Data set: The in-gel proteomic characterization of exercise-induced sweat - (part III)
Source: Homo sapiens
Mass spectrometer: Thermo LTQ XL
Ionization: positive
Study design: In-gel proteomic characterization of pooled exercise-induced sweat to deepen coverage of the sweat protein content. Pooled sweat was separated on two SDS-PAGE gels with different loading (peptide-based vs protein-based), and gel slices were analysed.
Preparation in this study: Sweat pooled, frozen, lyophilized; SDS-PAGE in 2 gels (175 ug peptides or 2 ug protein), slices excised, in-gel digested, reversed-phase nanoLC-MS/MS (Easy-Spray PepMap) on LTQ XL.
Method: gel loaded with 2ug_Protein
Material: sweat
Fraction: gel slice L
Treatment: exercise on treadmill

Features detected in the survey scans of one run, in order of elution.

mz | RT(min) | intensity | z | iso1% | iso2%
888.634 | 45.64 | 1.4e4 | - | - | -
839.441 | 45.64 | 1.2e4 | - | - | -
1230.747 | 45.77 | 5.7e4 | - | - | -
920.495 | 45.77 | 5.6e4 | - | - | -
921.645 | 45.77 | 3.4e4 | - | - | -
850.750 | 45.77 | 3.3e4 | - | - | -
1230.970 | 45.77 | 3.3e4 | - | - | -
921.561 | 45.77 | 3.1e4 | - | - | -
778.266 | 45.77 | 1.8e4 | - | - | -
1360.208 | 45.77 | 1.7e4 | - | - | -
1233.526 | 45.77 | 1.6e4 | - | - | -
828.894 | 45.77 | 1.6e4 | - | - | -
1114.575 | 45.77 | 1.5e4 | - | - | -
909.974 | 45.77 | 1.4e4 | - | - | -
1010.887 | 45.77 | 1.0e4 | - | - | -
1105.874 | 45.90 | 5.0e4 | - | - | -
837.978 | 45.90 | 4.0e4 | - | - | -
1105.774 | 45.90 | 2.8e4 | - | - | -
914.475 | 45.90 | 2.7e4 | - | - | -
921.979 | 45.90 | 2.5e4 | - | - | -
1109.073 | 45.90 | 2.5e4 | 1 | 68 | -
979.693 | 45.90 | 2.4e4 | - | - | -
924.478 | 45.90 | 1.9e4 | 1 | 88 | -
907.892 | 45.90 | 1.5e4 | - | - | -
930.149 | 45.90 | 1.3e4 | - | - | -
1228.414 | 46.03 | 4.5e4 | - | - | -
979.601 | 46.03 | 4.4e4 | - | - | -
1209.186 | 46.03 | 4.3e4 | - | - | -
1008.067 | 46.03 | 4.0e4 | - | - | -
1209.298 | 46.03 | 3.8e4 | - | - | -
1077.159 | 46.03 | 3.7e4 | - | - | -
852.288 | 46.03 | 3.7e4 | - | - | -
1229.857 | 46.03 | 3.7e4 | - | - | -
1383.589 | 46.03 | 3.6e4 | - | - | -
921.728 | 46.03 | 3.2e4 | - | - | -
793.600 | 46.03 | 2.6e4 | - | - | -
923.563 | 46.03 | 2.5e4 | - | - | -
1105.573 | 46.03 | 2.5e4 | - | - | -
990.791 | 46.03 | 2.2e4 | - | - | -
1384.714 | 46.03 | 2.0e4 | - | - | -
1089.869 | 46.03 | 1.8e4 | - | - | -
1110.175 | 46.03 | 1.6e4 | 2 | 85 | -
1233.081 | 46.03 | 1.5e4 | - | - | -
922.145 | 46.03 | 1.5e4 | - | - | -
917.476 | 46.03 | 1.4e4 | - | - | -
972.473 | 46.03 | 8.5e3 | - | - | -
851.825 | 46.16 | 3.4e4 | - | - | -
1007.976 | 46.16 | 3.1e4 | - | - | -
1381.840 | 46.16 | 2.6e4 | - | - | -
1077.562 | 46.16 | 2.3e4 | - | - | -
898.052 | 46.16 | 2.1e4 | - | - | -
1108.074 | 46.16 | 1.9e4 | - | - | -
791.482 | 46.16 | 1.7e4 | - | - | -
1106.276 | 46.16 | 1.5e4 | - | - | -
776.764 | 46.16 | 1.3e4 | - | - | -
923.312 | 46.29 | 5.3e4 | - | - | -
1105.972 | 46.29 | 3.0e4 | - | - | -
1229.082 | 46.29 | 2.6e4 | - | - | -
850.826 | 46.29 | 2.5e4 | - | - | -
853.365 | 46.29 | 1.8e4 | - | - | -
1387.589 | 46.29 | 1.4e4 | - | - | -
821.350 | 46.29 | 1.3e4 | - | - | -
839.670 | 46.42 | 3.2e4 | - | - | -
1231.747 | 46.42 | 2.3e4 | 3 | 159 | -
1007.431 | 46.42 | 2.2e4 | - | - | -
1006.339 | 46.42 | 1.7e4 | - | - | -
1005.249 | 46.54 | 4.4e4 | - | - | -
1005.431 | 46.54 | 4.2e4 | - | - | -
1005.704 | 46.54 | 3.5e4 | - | - | -
897.718 | 46.54 | 2.8e4 | - | - | -
921.896 | 46.54 | 2.6e4 | - | - | -
1106.174 | 46.54 | 2.3e4 | - | - | -
923.893 | 46.54 | 1.5e4 | - | - | -
1109.273 | 46.54 | 1.4e4 | - | - | -
1108.174 | 46.54 | 1.1e4 | - | - | -
839.364 | 46.54 | 1.0e4 | - | - | -
1391.638 | 46.68 | 7.4e4 | - | - | -
1391.971 | 46.68 | 6.5e4 | - | - | -
819.286 | 46.68 | 6.5e4 | - | - | -
1822.858 | 46.68 | 6.1e4 | 2 | 175 | -
1231.656 | 46.68 | 5.5e4 | - | - | -
1270.262 | 46.68 | 5.3e4 | - | - | -
1122.498 | 46.68 | 5.3e4 | - | - | -
1105.674 | 46.68 | 4.9e4 | - | - | -
1506.976 | 46.68 | 4.5e4 | - | - | -
1509.311 | 46.68 | 3.8e4 | - | - | -
1228.303 | 46.68 | 3.3e4 | - | - | -
1106.073 | 46.68 | 3.0e4 | - | - | -
1232.302 | 46.68 | 3.0e4 | - | - | -
1382.089 | 46.68 | 2.9e4 | - | - | -
921.477 | 46.68 | 2.9e4 | 3 | 115 | -
909.809 | 46.68 | 2.8e4 | - | - | -
839.977 | 46.68 | 2.5e4 | - | - | -
1008.613 | 46.68 | 2.5e4 | - | - | -
897.634 | 46.68 | 2.4e4 | - | - | -
1509.980 | 46.68 | 2.4e4 | - | - | -
1009.249 | 46.68 | 2.0e4 | - | - | -
992.428 | 46.68 | 1.8e4 | - | - | -
1089.171 | 46.68 | 1.7e4 | 2 | 68 | -
1234.859 | 46.68 | 1.6e4 | - | - | -
925.646 | 46.68 | 1.2e4 | - | - | -
848.826 | 46.68 | 1.2e4 | - | - | -
905.641 | 46.68 | 1.2e4 | - | - | -
1228.748 | 46.82 | 5.5e4 | 1 | 38 | -
1233.639 | 46.82 | 3.3e4 | - | - | -
1228.859 | 46.82 | 3.2e4 | - | - | -
791.340 | 46.82 | 2.6e4 | - | - | -
992.335 | 46.82 | 2.4e4 | - | - | -
778.765 | 46.82 | 1.7e4 | - | - | -
776.334 | 46.82 | 1.6e4 | - | - | -
908.142 | 46.82 | 1.5e4 | - | - | -
1382.591 | 46.82 | 1.2e4 | - | - | -
927.982 | 46.82 | 1.2e4 | - | - | -
1110.475 | 46.95 | 1.8e4 | - | - | -
725.914 | 46.95 | 1.7e4 | - | - | -
1381.715 | 46.95 | 1.4e4 | 2 | 241 | -
850.595 | 46.95 | 1.2e4 | - | - | -
1228.636 | 47.09 | 2.9e4 | - | - | -
1109.173 | 47.09 | 2.7e4 | - | - | -
850.672 | 47.09 | 2.3e4 | - | - | -
836.361 | 47.09 | 1.3e4 | - | - | -
1009.615 | 47.09 | 1.1e4 | - | - | -
489.054 | 47.09 | 7.5e3 | - | - | -
990.154 | 47.21 | 1.9e4 | - | - | -
853.211 | 47.21 | 1.7e4 | - | - | -
1233.750 | 47.21 | 1.6e4 | - | - | -
1077.462 | 47.21 | 1.5e4 | - | - | -
927.649 | 47.21 | 1.3e4 | - | - | -
791.267 | 47.21 | 1.0e4 | - | - | -
1088.067 | 47.21 | 9.8e3 | - | - | -
1112.777 | 47.21 | 6.7e3 | - | - | -
924.562 | 47.35 | 1.8e4 | - | - | -
923.562 | 47.35 | 1.6e4 | - | - | -
909.309 | 47.35 | 1.1e4 | - | - | -
969.956 | 47.35 | 9.4e3 | - | - | -
920.493 | 47.35 | 5.6e3 | - | - | -
1005.613 | 47.48 | 3.7e4 | - | - | -
838.055 | 47.48 | 2.6e4 | - | - | -
1008.522 | 47.48 | 2.0e4 | 1 | 83 | -
1233.305 | 47.48 | 1.7e4 | - | - | -
1007.884 | 47.48 | 1.4e4 | - | - | -
1105.972 | 47.60 | 2.4e4 | - | - | -
1009.431 | 47.60 | 1.8e4 | - | - | -
1232.524 | 47.60 | 1.5e4 | - | - | -
1106.274 | 47.60 | 1.4e4 | - | - | -
991.244 | 47.60 | 1.3e4 | - | - | -
925.313 | 47.60 | 1.2e4 | - | - | -
923.980 | 47.60 | 1.1e4 | - | - | -
922.063 | 47.60 | 1.0e4 | - | - | -
987.670 | 47.60 | 9.4e3 | - | - | -
447.291 | 47.60 | 9.1e3 | - | - | -
779.194 | 47.60 | 8.4e3 | 2 | 128 | -
1008.705 | 47.60 | 8.0e3 | - | - | -
1110.574 | 47.60 | 8.0e3 | - | - | -
978.963 | 47.60 | 7.8e3 | - | - | -
990.700 | 47.60 | 7.7e3 | - | - | -
987.273 | 47.60 | 6.9e3 | - | - | -
851.057 | 47.73 | 2.3e4 | - | - | -
779.838 | 47.73 | 1.8e4 | - | - | -
793.509 | 47.73 | 1.2e4 | - | - | -
839.516 | 47.73 | 1.1e4 | - | - | -
1076.759 | 47.73 | 1.1e4 | - | - | -
854.291 | 47.73 | 8.6e3 | - | - | -
926.563 | 47.73 | 7.4e3 | - | - | -
1387.840 | 47.73 | 6.8e3 | - | - | -
1105.773 | 47.87 | 3.1e4 | - | - | -
921.395 | 47.87 | 1.6e4 | - | - | -
980.874 | 47.87 | 1.0e4 | - | - | -
840.823 | 47.87 | 9.8e3 | - | - | -
1209.745 | 47.87 | 8.4e3 | - | - | -
1228.970 | 47.99 | 2.6e4 | - | - | -
851.136 | 47.99 | 1.3e4 | - | - | -
979.693 | 47.99 | 1.2e4 | - | - | -
1010.884 | 47.99 | 9.0e3 | - | - | -
1384.714 | 48.12 | 9.0e3 | - | - | -
1010.976 | 48.12 | 5.8e3 | - | - | -
1231.081 | 48.26 | 1.6e4 | - | - | -
990.881 | 48.26 | 1.1e4 | - | - | -
1387.591 | 48.26 | 1.1e4 | - | - | -
1231.528 | 48.26 | 7.9e3 | - | - | -
1007.522 | 48.26 | 6.7e3 | - | - | -
928.148 | 48.26 | 6.4e3 | - | - | -
779.622 | 48.26 | 6.4e3 | - | - | -
839.055 | 48.26 | 5.9e3 | - | - | -
1076.858 | 48.39 | 1.4e4 | - | - | -
992.246 | 48.39 | 1.4e4 | - | - | -
872.958 | 48.39 | 1.1e4 | - | - | -
1009.342 | 48.39 | 1.0e4 | - | - | -
1004.975 | 48.39 | 8.4e3 | - | - | -
776.405 | 48.39 | 8.4e3 | - | - | -
907.978 | 48.39 | 5.5e3 | - | - | -
1281.311 | 48.52 | 1.5e4 | - | - | -
1281.061 | 48.52 | 1.2e4 | - | - | -
992.064 | 48.52 | 9.3e3 | - | - | -
1010.703 | 48.52 | 8.6e3 | - | - | -
417.032 | 48.52 | 6.3e3 | - | - | -
836.208 | 48.52 | 5.4e3 | - | - | -
990.791 | 48.65 | 1.1e4 | - | - | -
838.362 | 48.65 | 8.6e3 | - | - | -
927.648 | 48.77 | 1.1e4 | - | - | -
1387.968 | 48.77 | 6.5e3 | - | - | -
778.694 | 48.90 | 1.5e4 | - | - | -
1360.709 | 48.90 | 8.0e3 | - | - | -
791.051 | 48.90 | 7.4e3 | - | - | -
1005.886 | 48.90 | 6.0e3 | - | - | -
778.122 | 49.03 | 1.1e4 | - | - | -
1208.961 | 49.03 | 1.1e4 | - | - | -
909.893 | 49.03 | 9.1e3 | - | - | -
922.144 | 49.03 | 7.7e3 | - | - | -
1105.373 | 49.03 | 7.1e3 | - | - | -
1360.333 | 49.03 | 7.0e3 | - | - | -
447.115 | 49.03 | 5.3e3 | - | - | -
1111.770 | 49.03 | 4.7e3 | - | - | -
838.285 | 49.16 | 5.1e3 | - | - | -
987.671 | 49.16 | 4.2e3 | - | - | -
1382.466 | 49.29 | 9.7e3 | - | - | -
1234.083 | 49.29 | 9.7e3 | - | - | -
1387.592 | 49.29 | 8.5e3 | - | - | -
1385.590 | 49.29 | 7.6e3 | - | - | -
1009.977 | 49.29 | 6.2e3 | - | - | -
1387.468 | 49.43 | 9.9e3 | - | - | -
1109.872 | 49.43 | 7.3e3 | - | - | -
432.884 | 49.43 | 6.1e3 | - | - | -
970.506 | 49.43 | 5.0e3 | - | - | -
1089.970 | 49.52 | 9.1e3 | - | - | -
824.819 | 49.52 | 6.3e3 | - | - | -
373.079 | 49.52 | 5.5e3 | - | - | -
1360.081 | 49.52 | 4.8e3 | 2 | 94 | -
984.469 | 49.52 | 4.1e3 | - | - | -
854.213 | 49.65 | 6.4e3 | - | - | -
898.052 | 49.65 | 6.1e3 | - | - | -
1385.469 | 49.65 | 4.4e3 | - | - | -
563.072 | 49.65 | 3.3e3 | - | - | -
850.826 | 49.79 | 1.1e4 | - | - | -
1077.561 | 49.79 | 7.6e3 | - | - | -
726.116 | 49.79 | 6.0e3 | - | - | -
725.981 | 49.92 | 8.3e3 | - | - | -
839.055 | 49.92 | 6.9e3 | - | - | -
909.308 | 49.92 | 6.7e3 | - | - | -
793.782 | 49.92 | 6.1e3 | - | - | -
1078.462 | 49.92 | 5.5e3 | - | - | -
1233.191 | 49.92 | 4.4e3 | - | - | -
1009.886 | 49.92 | 4.4e3 | - | - | -
1232.638 | 50.04 | 5.7e3 | - | - | -
832.819 | 50.15 | 2.5e4 | 3 | 153 | -
1385.841 | 50.15 | 1.4e4 | - | - | -
1008.432 | 50.15 | 1.1e4 | - | - | -
984.669 | 50.15 | 9.2e3 | - | - | -
1109.373 | 50.15 | 8.1e3 | - | - | -
991.154 | 50.15 | 8.0e3 | - | - | -
400.983 | 50.15 | 4.3e3 | - | - | -
853.135 | 50.28 | 7.1e3 | - | - | -
836.128 | 50.28 | 6.9e3 | - | - | -
985.069 | 50.28 | 5.6e3 | - | - | -
1384.592 | 50.28 | 5.6e3 | - | - | -
779.766 | 50.41 | 6.5e3 | - | - | -
872.961 | 50.41 | 6.3e3 | - | - | -
990.701 | 50.41 | 6.3e3 | - | - | -
1387.343 | 50.41 | 5.9e3 | - | - | -
1108.475 | 50.41 | 4.7e3 | - | - | -
897.551 | 50.55 | 9.5e3 | - | - | -
361.024 | 50.55 | 8.1e3 | - | - | -
1209.632 | 50.55 | 6.2e3 | - | - | -
889.543 | 50.55 | 6.1e3 | - | - | -
969.847 | 50.55 | 5.6e3 | - | - | -
1281.062 | 50.68 | 5.5e4 | 1 | 17 | -
1281.562 | 50.68 | 3.9e4 | - | - | -
1280.812 | 50.68 | 3.8e4 | 2 | 133 | -
657.233 | 50.68 | 3.7e4 | 1 | 23 | -
1088.469 | 50.68 | 1.6e4 | - | - | -
1280.561 | 50.68 | 1.6e4 | - | - | -
921.645 | 50.68 | 1.5e4 | - | - | -
1714.090 | 50.68 | 1.3e4 | - | - | -
1713.423 | 50.68 | 9.2e3 | - | - | -
921.979 | 50.68 | 9.0e3 | - | - | -
851.058 | 50.68 | 7.5e3 | - | - | -
1707.077 | 50.68 | 7.4e3 | 3 | 269 | -
350.981 | 50.68 | 4.6e3 | - | - | -
464.943 | 50.82 | 1.1e4 | - | - | -
366.924 | 50.82 | 9.7e3 | - | - | -
979.055 | 50.82 | 5.8e3 | - | - | -
725.781 | 50.82 | 3.1e3 | - | - | -
418.111 | 50.91 | 6.1e3 | - | - | -
925.147 | 50.91 | 5.6e3 | - | - | -
778.267 | 50.91 | 4.6e3 | - | - | -
840.670 | 50.91 | 4.5e3 | - | - | -
939.159 | 50.91 | 4.4e3 | - | - | -
726.248 | 50.91 | 3.8e3 | - | - | -
852.289 | 50.97 | 1.4e4 | - | - | -
850.982 | 50.97 | 7.3e3 | - | - | -
1233.304 | 50.97 | 7.0e3 | - | - | -
1228.970 | 50.97 | 6.8e3 | - | - | -
850.905 | 50.97 | 4.6e3 | - | - | -
908.809 | 50.97 | 4.6e3 | - | - | -
1106.273 | 50.97 | 4.1e3 | - | - | -
350.952 | 50.97 | 3.2e3 | - | - | -
838.823 | 51.11 | 1.2e4 | - | - | -
1009.431 | 51.11 | 8.8e3 | - | - | -
1387.718 | 51.11 | 8.0e3 | - | - | -
776.406 | 51.11 | 7.7e3 | - | - | -
1231.635 | 51.11 | 7.5e3 | - | - | -
1386.087 | 51.11 | 7.2e3 | - | - | -
922.146 | 51.11 | 7.1e3 | - | - | -
927.648 | 51.11 | 7.0e3 | - | - | -
791.126 | 51.11 | 6.6e3 | - | - | -
873.060 | 51.11 | 6.3e3 | - | - | -
836.360 | 51.11 | 5.9e3 | - | - | -
1387.969 | 51.11 | 5.0e3 | - | - | -
1089.871 | 51.11 | 3.8e3 | - | - | -
989.790 | 51.21 | 2.8e4 | - | - | -
924.061 | 51.21 | 1.4e4 | - | - | -
1007.430 | 51.21 | 7.4e3 | - | - | -
836.054 | 51.21 | 5.9e3 | - | - | -
779.980 | 51.21 | 5.6e3 | - | - | -
1106.173 | 51.21 | 5.4e3 | - | - | -
836.206 | 51.21 | 5.2e3 | - | - | -
987.674 | 51.21 | 5.2e3 | - | - | -
1076.861 | 51.21 | 5.0e3 | - | - | -
793.691 | 51.21 | 4.9e3 | - | - | -
857.382 | 51.21 | 3.7e3 | - | - | -
1233.860 | 51.34 | 6.5e3 | - | - | -
955.938 | 51.34 | 5.4e3 | - | - | -
1382.340 | 51.34 | 4.7e3 | - | - | -
793.417 | 51.34 | 3.5e3 | - | - | -
909.726 | 51.46 | 9.0e3 | - | - | -
726.181 | 51.46 | 7.0e3 | - | - | -
921.811 | 51.46 | 6.9e3 | - | - | -
725.914 | 51.46 | 5.3e3 | - | - | -
925.313 | 51.46 | 4.4e3 | - | - | -
836.669 | 51.46 | 4.1e3 | - | - | -
839.978 | 51.59 | 5.9e3 | - | - | -
851.826 | 51.72 | 7.5e3 | - | - | -
778.623 | 51.72 | 6.4e3 | 2 | 93 | -
987.473 | 51.72 | 5.1e3 | - | - | -
939.158 | 51.72 | 4.3e3 | - | - | -
979.418 | 51.85 | 9.8e3 | - | - | -
908.724 | 51.85 | 7.3e3 | - | - | -
905.806 | 51.85 | 6.4e3 | - | - | -
1077.561 | 51.85 | 4.3e3 | - | - | -
1233.639 | 52.12 | 8.0e3 | - | - | -
1088.970 | 52.12 | 6.5e3 | - | - | -
924.397 | 52.25 | 1.1e4 | - | - | -
924.648 | 52.25 | 7.8e3 | - | - | -
726.048 | 52.25 | 4.6e3 | - | - | -
840.748 | 52.25 | 4.6e3 | - | - | -
483.932 | 52.25 | 3.4e3 | - | - | -
1209.186 | 52.38 | 8.8e3 | - | - | -
897.802 | 52.38 | 8.0e3 | - | - | -
979.145 | 52.38 | 7.3e3 | - | - | -
840.054 | 52.38 | 5.7e3 | - | - | -
921.394 | 52.38 | 4.4e3 | - | - | -
483.351 | 52.51 | 1.4e4 | 1 | 22 | -
992.155 | 52.51 | 5.8e3 | - | - | -
908.807 | 52.51 | 5.5e3 | - | - | -
500.377 | 52.51 | 4.5e3 | - | - | -
990.873 | 52.51 | 4.4e3 | - | - | -
1110.575 | 52.51 | 3.6e3 | - | - | -
1382.343 | 52.63 | 6.2e3 | - | - | -
838.977 | 52.76 | 7.2e3 | - | - | -
838.360 | 52.76 | 5.6e3 | - | - | -
486.982 | 52.76 | 4.9e3 | - | - | -
705.373 | 52.76 | 4.5e3 | - | - | -
853.288 | 52.76 | 4.1e3 | - | - | -
1229.746 | 52.76 | 2.9e3 | - | - | -
854.443 | 52.89 | 8.1e3 | - | - | -
1077.362 | 52.89 | 6.1e3 | - | - | -
778.622 | 52.89 | 4.4e3 | - | - | -
1005.338 | 53.02 | 1.0e4 | - | - | -
1088.168 | 53.02 | 8.9e3 | - | - | -
924.062 | 53.02 | 7.3e3 | 2 | 71 | -
909.393 | 53.02 | 5.0e3 | - | - | -
927.649 | 53.02 | 5.0e3 | - | - | -
930.314 | 53.02 | 4.0e3 | - | - | -
840.670 | 53.02 | 3.7e3 | - | - | -
651.143 | 53.02 | 3.6e3 | - | - | -
678.858 | 53.02 | 3.5e3 | 2 | 91 | -
434.881 | 53.02 | 2.9e3 | - | - | -
908.307 | 53.13 | 9.7e3 | - | - | -
1233.414 | 53.13 | 6.7e3 | - | - | -
838.670 | 53.22 | 1.2e4 | - | - | -
909.810 | 53.22 | 7.5e3 | - | - | -
839.748 | 53.22 | 6.9e3 | - | - | -
1007.429 | 53.22 | 5.1e3 | - | - | -
778.479 | 53.22 | 4.3e3 | - | - | -
579.121 | 53.22 | 2.8e3 | - | - | -
1107.173 | 53.35 | 1.5e4 | - | - | -
897.718 | 53.35 | 7.4e3 | - | - | -
924.315 | 53.35 | 6.0e3 | - | - | -
853.057 | 53.35 | 5.6e3 | - | - | -
985.070 | 53.35 | 5.0e3 | - | - | -
778.409 | 53.35 | 4.2e3 | - | - | -
1233.749 | 53.35 | 4.1e3 | - | - | -
989.427 | 53.43 | 1.7e4 | - | - | -
1384.342 | 53.43 | 1.5e4 | - | - | -
1008.067 | 53.43 | 8.7e3 | - | - | -
1381.964 | 53.43 | 6.8e3 | - | - | -
987.873 | 53.43 | 6.5e3 | - | - | -
872.960 | 53.43 | 5.9e3 | - | - | -
1088.869 | 53.43 | 5.8e3 | - | - | -
921.479 | 53.43 | 5.8e3 | 3 | 227 | -
